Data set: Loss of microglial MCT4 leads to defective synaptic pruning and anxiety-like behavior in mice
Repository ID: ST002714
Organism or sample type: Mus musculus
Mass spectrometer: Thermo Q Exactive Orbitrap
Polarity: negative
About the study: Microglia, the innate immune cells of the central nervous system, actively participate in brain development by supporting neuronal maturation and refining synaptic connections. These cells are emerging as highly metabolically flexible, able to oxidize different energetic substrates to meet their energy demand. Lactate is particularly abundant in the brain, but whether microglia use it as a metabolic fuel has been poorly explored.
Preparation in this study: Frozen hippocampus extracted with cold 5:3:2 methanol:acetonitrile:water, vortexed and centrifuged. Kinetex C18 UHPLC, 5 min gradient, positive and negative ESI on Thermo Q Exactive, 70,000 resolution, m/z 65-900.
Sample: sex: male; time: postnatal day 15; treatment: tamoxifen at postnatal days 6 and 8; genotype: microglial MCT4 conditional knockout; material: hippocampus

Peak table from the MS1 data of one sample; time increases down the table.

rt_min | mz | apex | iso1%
1.43 | 144.998 | 6.1e4 | 13
1.43 | 238.954 | 3.0e4 | -
1.43 | 180.965 | 2.5e4 | 15
1.43 | 189.006 | 2.5e4 | -
1.43 | 152.970 | 2.1e4 | -
1.43 | 236.992 | 1.4e4 | -
1.43 | 271.940 | 1.0e4 | -
1.43 | 153.066 | 3.1e3 | -
1.44 | 216.853 | 7.3e3 | -
1.44 | 253.915 | 4.6e3 | -
1.44 | 130.094 | 3.7e3 | -
1.44 | 74.960 | 3.5e3 | -
1.44 | 118.049 | 3.4e3 | -
1.44 | 156.954 | 3.1e3 | -
1.44 | 242.079 | 3.0e3 | -
1.46 | 256.910 | 4.3e3 | -
1.47 | 102.987 | 2.3e4 | -
1.47 | 156.907 | 3.6e3 | -
1.47 | 76.989 | 3.3e3 | -
1.47 | 185.081 | 3.2e3 | -
1.47 | 94.963 | 3.2e3 | -
1.47 | 244.907 | 3.0e3 | -
1.48 | 210.958 | 2.5e4 | -
1.48 | 96.983 | 5.9e3 | -
1.48 | 308.907 | 4.1e3 | -
1.48 | 146.035 | 4.0e3 | -
1.48 | 312.095 | 4.0e3 | -
1.48 | 316.890 | 3.7e3 | -
1.48 | 173.056 | 3.3e3 | -
1.48 | 176.956 | 4.2e3 | -
1.48 | 171.019 | 4.0e3 | -
1.49 | 215.009 | 6.1e3 | -
1.51 | 193.962 | 1.3e4 | -
1.52 | 223.976 | 5.8e3 | -
1.52 | 270.942 | 5.3e3 | -
1.52 | 116.931 | 4.6e3 | -
1.52 | 116.078 | 4.1e3 | -
1.52 | 143.914 | 3.6e3 | -
1.52 | 276.954 | 3.4e3 | -
1.52 | 137.023 | 3.4e3 | -
1.53 | 117.003 | 1.5e4 | -
1.53 | 148.938 | 3.4e3 | -
1.53 | 100.998 | 4.9e4 | -
1.53 | 99.990 | 7.9e3 | -
1.53 | 148.961 | 6.6e3 | -
1.53 | 318.965 | 3.7e3 | -
1.53 | 153.970 | 3.3e3 | -
1.54 | 220.928 | 1.0e4 | -
1.54 | 192.933 | 5.5e3 | -
1.54 | 122.958 | 4.4e3 | -
1.54 | 108.055 | 4.1e3 | -
1.54 | 106.917 | 3.8e3 | -
1.54 | 87.027 | 3.1e3 | -
1.55 | 105.018 | 6.6e3 | -
1.55 | 108.936 | 4.4e3 | -
1.55 | 160.060 | 4.1e3 | -
1.55 | 83.026 | 3.7e3 | -
1.55 | 156.004 | 3.7e3 | -
1.55 | 159.101 | 3.5e3 | -
1.56 | 256.926 | 8.3e3 | -
1.56 | 204.951 | 6.0e3 | -
1.56 | 161.011 | 5.2e3 | -
1.56 | 258.923 | 3.9e3 | -
1.56 | 153.066 | 3.2e3 | -
1.57 | 116.034 | 1.7e4 | -
1.57 | 252.925 | 4.5e3 | -
1.57 | 134.938 | 4.2e3 | -
1.57 | 108.044 | 4.2e3 | -
1.57 | 156.907 | 3.4e3 | -
1.57 | 112.014 | 3.2e3 | -
1.58 | 254.997 | 5.2e3 | -
1.58 | 178.965 | 3.1e3 | -
1.58 | 93.000 | 3.1e3 | -
1.59 | 136.039 | 3.6e3 | -
1.60 | 197.903 | 1.3e4 | -
1.60 | 248.924 | 1.1e4 | -
1.60 | 262.939 | 1.1e4 | -
1.60 | 209.960 | 9.5e3 | -
1.60 | 93.945 | 7.6e3 | -
1.60 | 109.940 | 6.4e3 | -
1.60 | 234.944 | 6.3e3 | -
1.60 | 162.980 | 3.6e3 | -
1.61 | 196.943 | 4.1e4 | -
1.61 | 281.910 | 5.9e3 | -
1.61 | 267.894 | 5.5e3 | -
1.61 | 148.956 | 5.3e3 | -
1.62 | 224.938 | 4.8e4 | -
1.62 | 228.964 | 2.3e4 | -
1.62 | 135.956 | 1.4e4 | -
1.62 | 187.097 | 1.1e4 | -
1.62 | 150.953 | 1.1e4 | -
1.62 | 186.953 | 9.8e3 | -
1.62 | 239.899 | 5.5e3 | -
1.63 | 147.963 | 1.0e4 | -
1.63 | 212.932 | 7.1e3 | -
1.63 | 198.900 | 5.2e3 | -
1.63 | 130.061 | 3.8e3 | -
1.63 | 203.982 | 3.0e3 | -
1.64 | 148.964 | 5.3e3 | -
1.64 | 198.970 | 3.8e3 | -
1.65 | 208.960 | 5.2e4 | -
1.65 | 121.940 | 1.6e4 | -
1.65 | 215.913 | 1.4e4 | -
1.65 | 304.950 | 8.8e3 | -
1.65 | 118.927 | 8.3e3 | -
1.65 | 179.946 | 8.1e3 | -
1.65 | 240.981 | 8.0e3 | -
1.65 | 274.957 | 7.2e3 | -
1.65 | 199.918 | 6.6e3 | -
1.65 | 232.946 | 6.1e3 | -
1.65 | 283.264 | 5.1e3 | -
1.65 | 323.920 | 5.0e3 | -
1.65 | 188.978 | 4.6e3 | -
1.65 | 148.938 | 4.5e3 | -
1.65 | 175.963 | 4.4e3 | -
1.65 | 222.120 | 4.0e3 | -
1.65 | 189.013 | 3.8e3 | -
1.65 | 322.923 | 3.8e3 | -
1.65 | 232.997 | 3.2e3 | -
1.65 | 125.023 | 3.2e3 | -
1.66 | 140.985 | 9.6e4 | -
1.66 | 130.982 | 6.0e4 | 12
1.66 | 214.948 | 2.5e4 | -
1.66 | 106.927 | 2.4e4 | -
1.66 | 102.018 | 1.9e4 | -
1.66 | 290.934 | 1.8e4 | -
1.66 | 91.002 | 1.8e4 | -
1.66 | 153.912 | 1.3e4 | -
1.66 | 196.905 | 1.3e4 | -
1.66 | 88.002 | 1.2e4 | -
1.66 | 152.914 | 8.0e3 | -
1.66 | 309.905 | 7.5e3 | -
1.66 | 188.980 | 7.4e3 | -
1.66 | 120.922 | 6.4e3 | -
1.66 | 365.931 | 6.4e3 | -
1.66 | 360.976 | 6.1e3 | -
1.66 | 218.982 | 5.9e3 | -
1.66 | 226.965 | 5.9e3 | -
1.66 | 116.958 | 4.8e3 | -
1.66 | 189.978 | 4.3e3 | -
1.66 | 202.995 | 4.2e3 | -
1.66 | 280.920 | 3.9e3 | -
1.66 | 92.973 | 3.6e3 | -
1.66 | 218.949 | 3.5e3 | -
1.66 | 264.935 | 3.4e3 | -
1.66 | 189.966 | 3.3e3 | -
1.66 | 135.030 | 7.2e4 | -
1.66 | 165.931 | 1.1e4 | -
1.66 | 350.917 | 5.9e3 | -
1.66 | 244.907 | 5.0e3 | -
1.66 | 204.966 | 4.9e3 | -
1.66 | 161.947 | 3.5e3 | -
1.67 | 100.963 | 1.7e4 | -
1.67 | 107.925 | 1.4e4 | -
1.67 | 188.961 | 8.1e3 | -
1.67 | 242.911 | 7.4e3 | -
1.67 | 308.907 | 6.6e3 | -
1.67 | 218.998 | 5.1e3 | -
1.67 | 130.094 | 3.6e3 | -
1.68 | 128.958 | 8.2e4 | -
1.68 | 142.974 | 4.3e4 | -
1.68 | 143.070 | 3.9e4 | -
1.68 | 156.990 | 3.6e4 | -
1.68 | 276.919 | 1.6e4 | -
1.68 | 201.112 | 1.3e4 | -
1.68 | 108.922 | 1.2e4 | -
1.68 | 302.952 | 9.3e3 | -
1.68 | 336.902 | 9.0e3 | -
1.68 | 295.889 | 8.7e3 | -
1.68 | 260.941 | 8.3e3 | -
1.68 | 323.884 | 6.4e3 | -
1.68 | 272.933 | 5.9e3 | -
1.68 | 288.936 | 5.4e3 | -
1.68 | 294.891 | 5.2e3 | -
1.68 | 324.946 | 4.9e3 | -
1.68 | 112.998 | 4.8e3 | -
1.68 | 311.896 | 4.7e3 | -
1.68 | 202.979 | 4.7e3 | -
1.68 | 292.930 | 4.5e3 | -
1.68 | 330.983 | 3.9e3 | -
1.68 | 224.952 | 3.8e3 | -
1.68 | 296.951 | 3.7e3 | -
1.69 | 243.909 | 4.7e4 | -
1.69 | 136.931 | 1.2e4 | -
1.69 | 131.070 | 1.0e4 | -
1.69 | 260.902 | 5.8e3 | -
1.69 | 131.035 | 5.2e3 | -
1.69 | 146.996 | 4.9e3 | -
1.69 | 219.851 | 4.7e3 | -
1.69 | 177.040 | 4.6e3 | -
1.69 | 278.914 | 4.3e3 | -
1.69 | 144.953 | 4.0e3 | -
1.69 | 191.946 | 3.6e3 | -
1.69 | 216.991 | 3.6e3 | -
1.70 | 164.020 | 5.5e4 | -
1.70 | 215.128 | 4.2e4 | -
1.70 | 123.055 | 3.2e4 | -
1.70 | 196.024 | 3.0e4 | -
1.70 | 120.055 | 2.1e4 | -
1.70 | 164.070 | 1.8e4 | -
1.70 | 170.081 | 1.7e4 | -
1.70 | 271.155 | 1.6e4 | -
1.70 | 287.150 | 1.1e4 | -
1.70 | 116.920 | 1.0e4 | -
1.70 | 145.086 | 9.3e3 | -
1.70 | 188.963 | 7.8e3 | -
1.70 | 145.050 | 6.7e3 | -
1.70 | 238.912 | 6.4e3 | -
1.70 | 289.945 | 6.4e3 | -
1.70 | 141.984 | 6.0e3 | -
1.70 | 227.092 | 5.6e3 | -
1.70 | 173.081 | 5.4e3 | -
1.70 | 162.066 | 4.5e3 | -
1.70 | 282.936 | 4.5e3 | -
1.70 | 108.055 | 4.4e3 | -
1.70 | 288.947 | 4.3e3 | -
1.70 | 322.886 | 4.3e3 | -
1.71 | 271.070 | 5.7e4 | -
1.71 | 133.051 | 2.2e4 | -
1.71 | 283.155 | 6.2e3 | -
1.71 | 147.066 | 5.2e3 | -
1.72 | 207.011 | 8.8e4 | -
1.72 | 159.101 | 3.8e4 | -
1.72 | 157.086 | 5.0e4 | -
1.72 | 160.934 | 3.5e4 | 16
1.72 | 183.102 | 2.1e4 | -
1.72 | 149.993 | 1.6e4 | -
1.72 | 125.096 | 6.8e3 | -
1.72 | 113.925 | 4.8e3 | -
1.73 | 342.087 | 8.5e4 | -
1.73 | 244.985 | 2.2e4 | -
1.73 | 127.111 | 1.6e4 | -
1.73 | 301.165 | 1.3e4 | -
1.73 | 159.938 | 1.1e4 | -
1.73 | 199.097 | 8.6e3 | -
1.73 | 257.139 | 8.1e3 | -
1.73 | 211.097 | 7.3e3 | -
1.73 | 239.128 | 6.7e3 | -
1.73 | 153.091 | 5.5e3 | -
1.73 | 197.081 | 4.9e3 | -
1.73 | 144.110 | 4.0e3 | -
1.73 | 136.039 | 3.7e3 | -
1.74 | 236.096 | 5.2e4 | -
1.74 | 167.019 | 4.2e4 | -
1.74 | 244.997 | 1.9e4 | -
1.74 | 240.064 | 1.2e4 | -
1.74 | 193.090 | 1.1e4 | -
1.74 | 225.113 | 7.7e3 | -
1.74 | 144.044 | 6.4e3 | -
1.74 | 228.040 | 6.0e3 | -
1.75 | 241.573 | 7.0e4 | -
1.75 | 227.041 | 6.9e4 | -
1.75 | 213.025 | 6.1e4 | -
1.75 | 173.117 | 5.1e4 | -
1.75 | 114.933 | 4.5e4 | -
1.75 | 229.144 | 4.4e4 | -
1.75 | 247.072 | 4.0e4 | -
1.75 | 159.083 | 1.7e4 | -
1.75 | 235.100 | 1.6e4 | -
1.75 | 100.990 | 1.1e4 | -
1.75 | 253.144 | 9.1e3 | -
1.75 | 161.045 | 7.1e3 | -
1.75 | 184.097 | 6.2e3 | -
1.76 | 249.077 | 8.8e4 | -
1.76 | 185.117 | 7.3e4 | -
1.76 | 268.983 | 6.0e4 | -
1.76 | 129.054 | 5.9e4 | -
1.76 | 171.138 | 2.7e4 | -
1.76 | 227.128 | 1.9e4 | -
1.76 | 185.154 | 1.5e4 | -
1.76 | 305.032 | 1.4e4 | -
1.76 | 226.996 | 1.3e4 | -
1.76 | 102.955 | 1.3e4 | -
1.76 | 261.059 | 1.3e4 | -
1.76 | 237.116 | 9.9e3 | -
1.76 | 227.122 | 9.9e3 | -
1.76 | 128.052 | 9.5e3 | -
1.76 | 197.117 | 8.4e3 | -
1.76 | 155.106 | 7.5e3 | -
1.76 | 211.046 | 7.2e3 | -
1.76 | 241.144 | 6.6e4 | 12
1.76 | 157.068 | 6.3e4 | -
1.76 | 118.925 | 4.9e4 | -
1.76 | 160.910 | 3.7e4 | -
1.76 | 339.002 | 3.2e4 | -
1.76 | 303.145 | 2.7e4 | -
1.76 | 161.063 | 2.4e4 | -
1.76 | 185.081 | 1.5e4 | -
1.76 | 177.094 | 1.4e4 | -
1.76 | 137.023 | 1.1e4 | -
1.76 | 247.137 | 1.1e4 | -
1.76 | 321.080 | 9.6e3 | -
1.76 | 125.898 | 8.2e3 | -
1.76 | 289.129 | 8.1e3 | -
1.76 | 122.023 | 8.0e3 | -
1.76 | 167.070 | 7.1e3 | -
1.76 | 273.134 | 6.6e3 | -
1.77 | 307.065 | 5.5e4 | -
1.77 | 239.067 | 5.1e4 | -
1.77 | 199.133 | 4.3e4 | -
1.77 | 158.911 | 4.3e4 | -
1.77 | 239.093 | 3.8e4 | -
1.77 | 276.053 | 3.3e4 | -
1.77 | 242.078 | 3.2e4 | -
1.77 | 93.000 | 2.2e4 | -
1.77 | 262.096 | 2.0e4 | -
1.77 | 163.078 | 1.8e4 | -
1.77 | 127.039 | 1.7e4 | -
1.77 | 223.045 | 1.7e4 | -
1.77 | 128.003 | 1.2e4 | -
1.77 | 127.075 | 1.2e4 | -
1.77 | 279.048 | 1.1e4 | -
1.77 | 159.065 | 9.7e3 | -
1.77 | 158.126 | 9.1e3 | -
1.77 | 355.028 | 8.2e3 | -
1.77 | 159.047 | 7.5e3 | -
1.77 | 194.988 | 7.4e3 | -
1.77 | 126.055 | 6.5e3 | -
1.78 | 302.073 | 8.1e4 | 9
1.78 | 267.072 | 7.1e4 | -
1.78 | 82.039 | 6.6e4 | -
1.78 | 269.139 | 6.4e4 | -
1.78 | 241.057 | 4.3e4 | -
1.78 | 223.100 | 4.3e4 | -
1.78 | 315.181 | 4.2e4 | -
1.78 | 144.922 | 4.0e4 | -
1.78 | 100.932 | 2.9e4 | -
1.78 | 119.033 | 2.9e4 | -
1.78 | 285.070 | 2.5e4 | -
1.78 | 209.085 | 2.4e4 | -
1.78 | 126.904 | 2.1e4 | -
1.78 | 369.228 | 2.0e4 | -
1.78 | 367.031 | 2.0e4 | -
1.78 | 353.031 | 1.6e4 | -
1.78 | 221.085 | 1.3e4 | -
1.78 | 99.044 | 1.3e4 | -
1.78 | 242.985 | 1.2e4 | -
1.78 | 134.955 | 1.1e4 | -
1.78 | 211.133 | 9.0e3 | -
1.78 | 125.059 | 8.4e3 | -
1.78 | 155.143 | 8.3e3 | -
1.78 | 142.050 | 7.8e3 | -
1.79 | 363.060 | 8.2e4 | -
1.79 | 301.041 | 8.0e4 | 10
1.79 | 240.160 | 6.6e4 | 15
1.79 | 256.959 | 5.9e4 | -
1.79 | 285.099 | 4.3e4 | -
1.79 | 178.948 | 3.6e4 | -
1.79 | 164.926 | 3.5e4 | -
1.79 | 270.975 | 3.4e4 | -
1.79 | 223.063 | 3.2e4 | -
1.79 | 377.076 | 3.1e4 | -
1.79 | 173.994 | 2.5e4 | -
1.79 | 242.073 | 2.2e4 | -
1.79 | 302.099 | 1.9e4 | -
1.79 | 147.920 | 1.8e4 | -
1.79 | 246.886 | 1.4e4 | -
1.79 | 71.271 | 1.4e4 | -
1.79 | 199.169 | 1.3e4 | -
1.79 | 166.923 | 1.2e4 | -
1.79 | 285.104 | 1.1e4 | -
1.79 | 290.934 | 1.0e4 | -
1.79 | 353.070 | 9.3e3 | -
1.79 | 365.057 | 9.0e3 | -
1.79 | 375.041 | 8.4e3 | -
1.79 | 219.175 | 8.2e3 | -
1.79 | 226.986 | 6.6e3 | -
1.79 | 329.160 | 6.5e3 | -
1.79 | 369.035 | 8.6e4 | 14
1.79 | 383.051 | 6.3e4 | 15
1.79 | 307.052 | 6.0e4 | 24
1.79 | 187.133 | 5.0e4 | -
1.79 | 192.964 | 4.3e4 | -
1.79 | 152.967 | 3.9e4 | -
1.79 | 242.943 | 3.7e4 | -
1.79 | 304.913 | 3.6e4 | -
1.79 | 397.066 | 2.9e4 | -
1.79 | 321.068 | 2.1e4 | -
1.79 | 188.009 | 2.0e4 | -
1.79 | 213.149 | 1.8e4 | -
1.79 | 302.952 | 1.6e4 | -
1.79 | 178.965 | 1.5e4 | -
1.79 | 322.886 | 1.5e4 | -
1.79 | 148.918 | 1.5e4 | -
1.79 | 429.002 | 1.5e4 | -
1.79 | 470.960 | 1.3e4 | -
1.79 | 275.930 | 1.3e4 | -
1.79 | 130.963 | 1.2e4 | -
1.79 | 374.992 | 1.1e4 | -
1.79 | 382.996 | 1.0e4 | -
1.79 | 387.882 | 1.0e4 | -
1.79 | 331.971 | 1.0e4 | -
1.79 | 391.017 | 9.3e3 | -
1.79 | 437.023 | 9.2e3 | -
1.79 | 241.107 | 8.5e3 | -
1.79 | 331.140 | 8.0e3 | -
1.79 | 180.939 | 7.8e3 | -
1.79 | 410.986 | 6.5e3 | -
1.80 | 377.021 | 8.4e4 | 21
1.80 | 357.155 | 7.1e4 | -
